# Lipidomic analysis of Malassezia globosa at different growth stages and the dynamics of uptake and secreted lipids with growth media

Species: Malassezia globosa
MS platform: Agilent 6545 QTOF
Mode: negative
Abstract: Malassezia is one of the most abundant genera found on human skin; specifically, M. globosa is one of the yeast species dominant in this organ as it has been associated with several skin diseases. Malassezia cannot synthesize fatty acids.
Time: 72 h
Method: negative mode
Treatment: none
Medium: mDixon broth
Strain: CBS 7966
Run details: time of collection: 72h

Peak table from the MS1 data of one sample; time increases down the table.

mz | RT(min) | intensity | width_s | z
102.005 | 25.78 | 9.8e2 | 5 | -
191.016 | 25.79 | 9.7e2 | 6 | -
144.053 | 25.80 | 1.8e3 | 2 | -
113.003 | 25.81 | 1.4e3 | 9 | -
459.313 | 25.81 | 1.3e3 | 6 | -
339.200 | 25.82 | 1.2e3 | 2 | -
218.993 | 25.82 | 1.1e3 | 4 | -
297.245 | 25.82 | 8.9e2 | 4 | -
172.830 | 25.83 | 9.1e2 | 10 | -
289.058 | 25.86 | 1.6e3 | 2 | -
174.007 | 25.86 | 1.1e3 | 2 | -
161.006 | 25.86 | 1.0e3 | 2 | -
474.316 | 25.90 | 1.5e3 | 7 | -
1954.982 | 25.91 | 8.9e2 | 8 | 1
147.009 | 25.92 | 1.3e3 | 3 | -
446.320 | 25.93 | 1.2e3 | 3 | -
305.048 | 25.96 | 1.3e3 | 5 | -
276.058 | 25.96 | 1.1e3 | 9 | -
119.052 | 25.97 | 1.3e3 | 2 | -
429.268 | 25.97 | 1.3e3 | 3 | -
190.004 | 25.98 | 1.2e3 | 3 | -
129.002 | 25.98 | 1.2e3 | 6 | -
265.149 | 25.98 | 9.1e2 | 2 | -
116.928 | 25.99 | 1.3e3 | 3 | -
102.061 | 26.00 | 1.1e3 | 2 | -
315.077 | 26.00 | 9.3e2 | 3 | -
225.026 | 26.02 | 9.0e2 | 6 | -
415.313 | 26.05 | 1.7e3 | 14 | -
180.973 | 26.08 | 1.5e3 | 4 | -
416.326 | 26.09 | 9.6e2 | 3 | -
114.005 | 26.10 | 1.3e3 | 2 | -
263.058 | 26.11 | 1.0e3 | 11 | -
146.013 | 26.11 | 8.7e2 | 4 | -
276.058 | 26.11 | 1.4e3 | 2 | -
112.006 | 26.11 | 1.0e3 | 3 | -
217.054 | 26.13 | 9.9e2 | 11 | -
415.317 | 26.13 | 1.4e3 | 6 | -
206.056 | 26.13 | 1.3e3 | 3 | -
113.004 | 26.14 | 1.5e3 | 2 | -
177.000 | 26.14 | 1.2e3 | 3 | -
